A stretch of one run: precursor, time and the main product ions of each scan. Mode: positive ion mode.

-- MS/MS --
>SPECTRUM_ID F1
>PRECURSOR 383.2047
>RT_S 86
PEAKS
153.129   21
162.128   21
183.098   100
207.099   21
207.137   20
221.121   27
222.085   24
223.093   99
225.111   33
253.006   20
271.078   20
286.150   20
292.153   24
333.229   22

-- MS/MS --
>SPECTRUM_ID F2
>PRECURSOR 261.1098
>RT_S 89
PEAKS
87.043   14
105.072   13
113.056   15
123.086   18
172.052   14
180.094   15
198.111   23
209.153   27
221.118   15
225.146   27
227.160   22
228.912   15
240.036   16
261.112   100

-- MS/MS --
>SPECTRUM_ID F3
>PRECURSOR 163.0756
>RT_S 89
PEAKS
102.053   23
105.033   61
106.034   17
116.086   19
120.054   16
120.080   21
127.040   16
127.073   27
141.025   18
144.108   16
146.064   24
155.983   19
163.079   100

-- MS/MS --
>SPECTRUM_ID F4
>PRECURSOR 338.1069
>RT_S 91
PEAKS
97.064   18
120.080   31
160.076   19
166.085   39
177.099   45
181.086   23
183.099   21
200.137   18
206.094   18
223.106   23
240.126   18
312.188   20
319.135   18
338.107   100

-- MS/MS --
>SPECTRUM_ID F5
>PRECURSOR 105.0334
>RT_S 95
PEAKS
104.055   15
105.034   100
105.068   24

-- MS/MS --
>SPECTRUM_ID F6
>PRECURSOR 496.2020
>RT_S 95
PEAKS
167.066   12
181.096   12
185.084   42
195.068   13
227.094   12
233.092   14
265.138   12
299.088   13
311.122   12
311.248   12
317.116   12
337.105   100
338.112   33
418.222   16

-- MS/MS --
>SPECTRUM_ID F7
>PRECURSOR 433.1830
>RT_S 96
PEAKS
84.079   25
149.061   24
172.118   25
216.987   27
223.092   27
225.109   51
233.079   100
235.082   27
246.132   31
261.107   36
271.075   26
282.083   25
337.116   24
409.737   27

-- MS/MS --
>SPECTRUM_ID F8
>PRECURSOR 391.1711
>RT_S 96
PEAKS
127.985   15
132.100   13
149.044   17
165.062   13
182.090   15
184.075   16
189.120   14
207.097   14
214.083   13
229.096   18
233.080   100
234.083   19
247.047   13
341.025   14

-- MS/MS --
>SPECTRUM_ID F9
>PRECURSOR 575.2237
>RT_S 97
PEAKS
149.058   10
152.979   9
233.081   11
233.108   12
256.999   11
261.108   38
262.113   15
337.105   72
339.108   9
365.134   100
366.136   32
371.123   10
490.145   10
534.305   10

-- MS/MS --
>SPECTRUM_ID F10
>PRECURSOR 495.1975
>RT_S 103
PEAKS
95.867   11
183.065   9
185.083   29
197.083   9
227.095   17
281.107   13
317.122   11
319.175   9
319.213   9
323.107   9
337.107   100
337.174   9
338.111   43
421.167   9

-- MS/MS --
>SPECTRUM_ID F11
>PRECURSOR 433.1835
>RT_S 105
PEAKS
118.084   15
119.093   14
149.056   14
163.076   13
179.069   14
182.143   15
223.093   49
225.110   48
231.106   15
233.078   100
234.108   14
243.104   29
245.104   14
253.054   14

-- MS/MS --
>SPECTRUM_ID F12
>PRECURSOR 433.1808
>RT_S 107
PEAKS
118.085   27
127.044   21
133.113   17
163.012   18
163.081   17
206.963   18
223.094   44
224.097   28
225.109   17
233.078   100
234.079   21
251.119   25
261.108   27
331.106   19

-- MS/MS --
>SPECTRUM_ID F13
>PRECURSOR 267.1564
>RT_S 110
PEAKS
109.060   34
119.089   41
133.108   34
143.084   35
149.097   36
201.111   36
207.140   42
208.111   47
209.124   34
223.248   37
249.107   52
249.172   45
265.143   57
267.157   100

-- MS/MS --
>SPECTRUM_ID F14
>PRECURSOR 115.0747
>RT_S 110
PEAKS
97.070   20
98.024   17
115.075   100

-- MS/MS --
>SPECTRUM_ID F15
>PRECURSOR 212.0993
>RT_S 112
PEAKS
105.033   50
106.037   4
113.080   4
123.085   4
140.046   4
149.060   100
150.062   16
167.065   4
169.088   8
170.115   4
193.084   8
195.065   6
195.119   6
212.101   5

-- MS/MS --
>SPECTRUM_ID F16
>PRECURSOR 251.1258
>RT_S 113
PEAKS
101.058   20
115.080   26
151.079   19
166.049   23
175.156   27
178.083   24
179.154   22
209.078   18
215.135   17
217.148   18
218.125   18
222.972   21
234.147   22
251.128   100

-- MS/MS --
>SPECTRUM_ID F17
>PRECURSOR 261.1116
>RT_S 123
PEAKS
84.059   22
99.880   21
146.045   28
155.079   32
167.108   19
169.054   19
171.084   23
189.095   19
191.136   24
206.094   19
219.045   21
227.165   27
243.120   48
261.112   100

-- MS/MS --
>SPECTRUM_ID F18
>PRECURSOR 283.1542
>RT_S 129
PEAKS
107.086   44
109.118   46
121.065   38
133.086   67
151.082   40
154.097   38
165.077   39
177.113   58
224.113   37
237.116   52
249.123   66
265.141   61
267.160   55
283.157   100

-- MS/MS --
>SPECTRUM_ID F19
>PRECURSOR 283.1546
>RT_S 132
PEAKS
89.059   25
101.060   20
113.059   20
137.061   18
152.053   21
170.938   18
181.058   20
247.134   19
249.160   37
253.086   25
261.111   19
265.145   25
267.156   30
283.150   100

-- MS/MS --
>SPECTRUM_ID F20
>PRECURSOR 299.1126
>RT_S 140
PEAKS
127.055   47
153.055   58
155.079   49
173.055   47
177.111   68
183.097   69
207.068   60
209.082   69
219.019   49
222.100   50
257.246   52
268.075   100
277.076   64
280.169   53

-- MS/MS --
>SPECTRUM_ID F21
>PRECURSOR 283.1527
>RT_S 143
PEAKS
127.087   15
145.100   16
172.056   16
181.160   20
193.135   13
195.170   14
197.130   17
224.104   14
247.130   25
249.151   18
265.143   28
267.159   28
275.125   14
283.152   100

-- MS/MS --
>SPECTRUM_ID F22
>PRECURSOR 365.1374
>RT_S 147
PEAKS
109.080   14
118.085   14
132.098   16
136.076   14
139.054   25
147.077   15
180.110   16
207.137   14
209.084   23
225.123   15
233.121   14
331.130   17
333.106   14
365.138   100

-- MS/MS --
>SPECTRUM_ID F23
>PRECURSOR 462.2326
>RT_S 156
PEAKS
159.080   11
173.095   13
175.071   10
181.083   10
187.112   9
193.087   17
203.098   13
233.116   10
245.120   13
247.134   20
251.130   13
263.131   10
265.144   100
266.146   24

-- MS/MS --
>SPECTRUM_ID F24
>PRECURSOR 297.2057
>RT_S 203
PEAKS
88.114   62
99.079   73
107.085   52
108.088   59
121.098   65
159.116   58
195.100   54
197.149   62
211.134   77
277.152   88
279.136   66
280.137   54
281.181   61
295.164   100

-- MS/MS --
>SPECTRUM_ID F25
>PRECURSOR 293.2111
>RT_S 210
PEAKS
99.044   82
107.086   52
119.086   63
123.083   49
137.098   53
147.113   87
175.143   45
183.097   62
193.118   45
211.134   47
275.200   100
276.195   70
276.215   45
293.214   85

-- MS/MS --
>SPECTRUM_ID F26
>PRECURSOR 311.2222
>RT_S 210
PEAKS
93.067   54
125.099   54
127.074   57
133.105   48
153.093   69
159.117   48
160.996   61
165.091   65
211.133   57
275.201   100
294.176   57
295.190   53
309.161   72
311.226   82

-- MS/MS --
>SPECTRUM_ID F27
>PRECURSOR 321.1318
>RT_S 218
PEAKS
108.078   5
150.091   6
163.078   5
173.094   5
177.053   5
201.127   5
205.082   5
207.143   6
218.092   5
223.126   8
232.174   6
241.115   6
306.677   6
321.131   100

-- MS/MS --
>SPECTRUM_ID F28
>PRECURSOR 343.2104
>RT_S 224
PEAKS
83.045   18
99.043   27
105.033   27
127.117   21
143.109   20
153.089   26
159.104   19
163.076   100
189.128   18
209.117   32
267.159   17
307.191   28
309.204   27
327.185   36

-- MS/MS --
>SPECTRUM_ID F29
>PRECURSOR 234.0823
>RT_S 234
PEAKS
112.120   20
135.116   16
145.095   22
157.097   20
159.122   16
187.147   17
189.068   17
192.911   21
201.082   21
215.127   17
216.121   18
217.157   17
219.027   19
234.083   100

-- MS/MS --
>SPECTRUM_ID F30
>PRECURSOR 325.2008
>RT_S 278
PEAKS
109.100   50
125.061   43
167.108   57
196.088   51
209.137   42
289.181   87
291.194   68
304.117   44
306.207   56
307.187   97
309.207   100
323.195   46
323.273   49
325.202   51

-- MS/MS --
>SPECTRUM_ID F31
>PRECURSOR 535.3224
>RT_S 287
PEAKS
171.101   14
184.075   13
192.108   16
246.136   12
309.169   12
335.182   12
377.189   14
387.256   12
393.228   16
419.239   17
501.317   14
532.334   12
533.302   66
535.323   100

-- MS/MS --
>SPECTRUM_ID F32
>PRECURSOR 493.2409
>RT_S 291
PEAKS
86.096   17
107.086   18
127.114   14
165.093   24
233.078   12
235.129   14
245.136   12
251.119   11
306.156   11
458.311   13
490.302   12
491.263   18
491.298   31
493.240   100

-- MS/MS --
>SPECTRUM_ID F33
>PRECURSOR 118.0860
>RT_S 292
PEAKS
117.069   16
117.095   11
118.088   100
118.124   13

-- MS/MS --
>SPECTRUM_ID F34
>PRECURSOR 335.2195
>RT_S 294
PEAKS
89.060   15
105.031   21
106.948   14
150.062   35
151.136   13
157.090   14
159.084   16
173.116   20
249.123   14
279.235   26
280.233   33
301.211   14
333.202   19
335.217   100

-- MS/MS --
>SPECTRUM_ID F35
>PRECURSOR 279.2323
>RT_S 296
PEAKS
95.083   33
101.056   25
110.844   33
113.059   26
125.059   26
152.054   26
191.107   27
191.145   28
216.113   27
233.135   34
245.165   27
262.185   26
277.173   27
279.235   100

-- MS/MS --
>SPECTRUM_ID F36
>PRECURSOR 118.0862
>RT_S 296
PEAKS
100.055   20
118.086   100

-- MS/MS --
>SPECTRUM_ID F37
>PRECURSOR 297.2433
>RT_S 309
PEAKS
91.056   51
99.079   46
118.085   45
121.100   43
149.060   91
149.099   64
163.074   49
167.108   100
260.210   51
261.219   68
277.216   64
279.230   81
280.235   49
297.239   51

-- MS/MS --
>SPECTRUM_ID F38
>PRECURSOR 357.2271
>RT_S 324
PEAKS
97.063   14
100.111   15
105.033   27
111.047   14
142.160   15
163.076   100
175.101   17
179.072   15
183.097   15
207.142   15
334.190   16
355.289   17
355.322   14
357.226   22

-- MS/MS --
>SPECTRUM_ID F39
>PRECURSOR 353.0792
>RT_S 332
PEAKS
109.099   18
151.079   17
151.116   17
155.108   17
159.119   19
164.069   17
171.099   23
187.132   22
215.028   19
262.236   18
309.161   17
344.215   16
351.215   38
353.078   100

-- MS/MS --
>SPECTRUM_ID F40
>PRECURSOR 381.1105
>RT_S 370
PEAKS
85.101   12
127.038   14
133.106   15
135.110   14
139.082   13
163.076   14
173.097   13
173.149   13
199.137   14
209.156   12
265.193   14
357.221   12
379.322   12
381.110   100

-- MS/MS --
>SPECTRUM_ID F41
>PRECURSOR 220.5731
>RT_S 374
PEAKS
95.082   22
96.081   27
101.060   23
105.033   100
145.016   24
161.993   27
163.076   29
163.098   42
164.079   23
197.012   23
202.135   30
209.065   44
215.022   43
218.065   27

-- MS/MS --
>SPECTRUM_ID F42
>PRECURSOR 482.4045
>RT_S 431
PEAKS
85.099   18
89.059   61
133.088   16
163.111   20
177.113   32
221.141   17
283.177   42
284.179   17
337.104   16
465.381   100
466.386   47
467.316   16
467.371   18
482.406   34

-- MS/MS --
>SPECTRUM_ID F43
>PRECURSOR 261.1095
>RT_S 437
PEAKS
103.848   9
137.091   16
146.119   9
165.090   13
178.938   6
189.144   9
207.137   8
209.153   9
220.742   13
227.162   7
233.053   7
243.234   14
244.115   10
261.111   100

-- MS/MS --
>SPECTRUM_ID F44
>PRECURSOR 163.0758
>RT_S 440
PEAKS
90.977   18
95.088   27
105.035   100
105.072   28
106.036   19
135.120   33
143.915   3
163.078   86

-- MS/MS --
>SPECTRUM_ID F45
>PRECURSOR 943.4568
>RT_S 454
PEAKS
115.078   11
178.094   10
259.035   14
315.098   18
502.256   10
545.246   12
601.310   100
601.382   10
602.321   47
940.552   12
940.612   13
940.640   11
940.650   11
943.467   10

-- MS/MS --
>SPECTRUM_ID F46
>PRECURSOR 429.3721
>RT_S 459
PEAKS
93.081   43
149.134   65
159.116   49
175.113   43
181.123   57
185.139   43
313.275   85
314.271   47
393.353   95
394.357   57
411.354   94
427.300   53
427.335   60
429.368   100

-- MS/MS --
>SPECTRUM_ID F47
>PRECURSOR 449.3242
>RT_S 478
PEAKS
105.074   10
132.101   9
149.061   16
155.108   15
177.111   10
206.780   11
207.206   10
220.214   9
312.213   10
388.278   10
398.338   9
413.340   23
442.803   10
449.325   100

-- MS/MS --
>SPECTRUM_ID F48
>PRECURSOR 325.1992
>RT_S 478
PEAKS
97.103   15
101.068   13
107.084   15
133.088   13
153.136   16
199.030   15
207.143   13
223.126   13
247.278   13
265.248   13
269.144   17
307.207   19
308.190   13
325.198   100

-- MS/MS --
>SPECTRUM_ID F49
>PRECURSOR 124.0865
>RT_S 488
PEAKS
107.086   12
124.087   100

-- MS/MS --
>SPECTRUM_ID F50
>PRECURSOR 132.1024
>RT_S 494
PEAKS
86.054   16
86.097   45
110.025   5
111.019   17
132.104   100

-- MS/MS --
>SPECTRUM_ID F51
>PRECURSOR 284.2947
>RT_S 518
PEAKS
87.971   16
91.055   18
112.109   21
121.987   14
183.094   14
200.055   20
242.271   15
247.137   17
247.175   14
263.935   19
265.144   15
266.136   19
282.223   17
284.297   100

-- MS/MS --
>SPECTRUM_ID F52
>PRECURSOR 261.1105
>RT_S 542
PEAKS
90.979   4
101.080   4
121.099   4
127.044   4
136.086   4
139.100   4
141.086   3
156.990   3
169.088   4
220.161   3
221.141   5
227.165   4
230.110   3
261.110   100

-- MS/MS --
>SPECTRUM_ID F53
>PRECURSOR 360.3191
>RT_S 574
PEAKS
95.870   5
105.074   33
106.077   6
108.861   5
163.108   6
163.139   100
164.143   17
165.145   7
309.283   5
316.330   5
320.282   5
326.334   4
343.295   5
358.254   4

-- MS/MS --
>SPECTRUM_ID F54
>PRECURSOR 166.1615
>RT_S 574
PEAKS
82.058   10
93.080   8
108.084   11
120.126   19
123.130   12
124.135   87
125.123   11
126.086   9
135.959   8
148.143   9
149.154   8
152.149   8
153.989   10
166.162   100

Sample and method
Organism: Homo sapiens
MS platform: maXis
Preparation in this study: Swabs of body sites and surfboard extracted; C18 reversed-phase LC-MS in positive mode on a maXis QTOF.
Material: skin swab: Foot
Method: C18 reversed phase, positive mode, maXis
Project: Surferbiome Ireland
Keywords: surfer, american gut
